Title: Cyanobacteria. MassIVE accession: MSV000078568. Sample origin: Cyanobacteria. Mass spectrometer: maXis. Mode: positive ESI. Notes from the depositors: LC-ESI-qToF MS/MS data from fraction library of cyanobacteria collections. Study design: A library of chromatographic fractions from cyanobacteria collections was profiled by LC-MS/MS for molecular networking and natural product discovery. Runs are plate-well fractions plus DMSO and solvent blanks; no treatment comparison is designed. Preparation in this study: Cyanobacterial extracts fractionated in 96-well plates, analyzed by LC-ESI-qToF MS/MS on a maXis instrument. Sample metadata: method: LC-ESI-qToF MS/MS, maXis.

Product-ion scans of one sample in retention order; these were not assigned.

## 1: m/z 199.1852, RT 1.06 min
58.0100 30
109.1009 35
115.9775 40
122.0562 100
123.1194 37
126.0422 33
136.1237 28
136.9724 38
140.1395 33
144.9966 39
148.0324 39
149.9950 37
152.9805 33
156.9615 53
158.9625 41
159.0446 48
159.9495 31
161.0939 37
166.9062 43
168.9251 34
179.0993 79
181.9829 32
185.7983 37
186.0751 31
186.1158 35
191.0397 39
196.9512 36
197.1129 32

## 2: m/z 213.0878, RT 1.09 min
97.9912 39
101.0054 9
106.9971 6
107.9937 7
116.0040 7
134.9839 8
135.0527 10
136.9722 8
137.0004 100
143.0346 10
145.9815 7
146.0062 43
164.9299 6
168.0158 7
170.0103 6
176.0056 50
177.0041 8
180.0549 7
180.9641 6
196.0556 8
197.1168 6

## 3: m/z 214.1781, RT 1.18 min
90.9822 8
97.9933 36
98.9819 6
106.9988 17
107.9977 8
116.0022 18
117.0170 7
128.0609 6
135.0512 7
136.0162 8
136.8873 4
136.9996 100
138.0005 16
138.9967 7
141.9849 8
146.0052 48
147.0016 15
148.0010 15
153.0298 9
168.9925 6
176.0069 25
177.0033 14
188.0183 8
195.0708 7

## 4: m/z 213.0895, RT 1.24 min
90.9842 7
97.9923 30
98.9899 5
101.0036 7
106.9991 23
108.9950 7
109.1031 6
111.9713 4
116.0041 25
129.9254 7
134.9760 3
135.0491 7
136.0565 5
136.9998 100
137.9945 5
138.0553 6
138.8209 4
146.0065 35
147.0006 5
162.9685 6
165.0223 5
171.1387 6
176.0051 9
177.0061 6
177.9816 6
195.9432 5

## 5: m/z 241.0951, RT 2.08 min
63.0959 6
89.9001 4
106.0757 6
115.9888 4
116.9694 6
139.0747 4
140.9583 4
143.9150 4
162.9720 100
163.9740 10
164.9689 9
165.0127 4
165.9495 6
166.9507 5
173.1993 4
175.0109 5
179.9788 5
180.0429 6
180.9844 34
191.0077 5
195.1245 4
198.1268 6
198.9932 4
199.9600 6
200.0669 6
218.1091 4
221.1198 4
223.1395 4

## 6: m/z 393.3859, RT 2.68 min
135.1138 52
151.0673 48
152.9908 51
158.9724 47
179.1066 46
188.0051 45
197.1108 99
199.0405 61
207.0387 56
218.9706 49
220.9183 45
225.1290 63
255.0686 46
255.1417 48
259.1270 52
261.1360 48
281.0156 61
311.1045 46
315.2103 49
319.1135 100
323.0554 46
323.6601 60
348.3196 53
354.1857 51
378.2718 48
379.1934 53
390.2737 64
391.1329 68

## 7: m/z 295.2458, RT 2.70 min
97.9928 7
108.0603 6
122.0337 6
136.9262 6
145.0987 8
156.0977 6
160.1314 16
162.0175 6
163.0780 6
174.0616 9
177.0514 6
185.0728 7
191.0403 7
217.0198 7
219.0979 100
221.0839 7
223.0707 8
225.0544 7
235.0314 7
236.9922 6
247.1324 7
249.2201 6
255.0972 6
260.1177 6
262.2626 9
266.0887 8
293.1991 6
293.2562 6

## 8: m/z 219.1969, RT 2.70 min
97.9909 30
115.9693 33
122.9852 31
134.0336 37
134.9556 62
139.9996 33
140.0265 28
140.9936 49
145.0269 34
148.0369 100
150.0127 36
150.0346 36
154.0264 30
157.0415 36
161.0995 32
163.1111 60
166.0454 39
175.0397 34
178.9763 28
182.1179 31
183.0105 31
183.0778 29
187.0434 34
188.0489 44
196.0482 30
196.9594 31
205.1222 34
217.1097 40

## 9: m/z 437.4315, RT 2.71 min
133.0976 40
162.9694 100
187.1006 38
188.9177 43
193.1281 40
194.0723 46
197.1139 37
213.0923 41
217.0522 43
223.1273 48
239.1299 37
240.9861 40
281.0592 42
283.0638 41
299.0771 40
313.2353 45
329.1715 41
338.9106 45
349.0964 47
351.1853 40
360.0898 42
369.1899 39
374.0616 37
378.1095 44
388.1581 38
403.1673 38
435.1553 58
435.1985 58

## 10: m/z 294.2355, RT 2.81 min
109.0972 11
137.0672 8
160.1309 10
162.1276 7
192.0539 7
193.0119 8
196.0497 7
214.0883 19
218.9630 7
219.0980 100
229.0997 8
237.1094 9
243.1137 6
247.1325 7
249.1479 6
251.2063 8
253.0600 7
253.0871 6
254.1181 8
255.0979 8
257.0939 6
258.1821 7
259.0918 10
263.1027 7
264.1007 18
265.1353 6
289.1054 7
292.1915 20

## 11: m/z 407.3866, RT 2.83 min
109.0991 8
135.9849 10
147.0829 8
149.0928 12
151.0037 10
173.0498 8
176.9508 8
179.1013 12
180.0559 10
183.1100 9
184.0779 11
185.1134 8
197.1145 11
198.1236 11
213.0884 75
214.0846 100
215.1128 8
217.1459 9
219.0943 11
225.0693 8
283.0943 8
301.1374 8
313.1048 8
331.0828 9
377.1103 9
386.1649 8
387.6915 8
405.1934 10

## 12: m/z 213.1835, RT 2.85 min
97.9908 25
106.0713 31
107.0841 27
109.0303 28
122.0402 24
125.0600 28
133.0653 27
134.9773 42
137.0037 65
137.0939 33
142.0465 24
146.0038 31
149.0953 24
153.0277 22
155.0181 28
155.0676 38
155.1048 50
173.0994 28
177.1666 42
178.9822 23
179.1066 30
181.0639 23
184.1088 31
185.0970 26
191.0460 23
196.0481 41
197.1155 100
198.1067 30
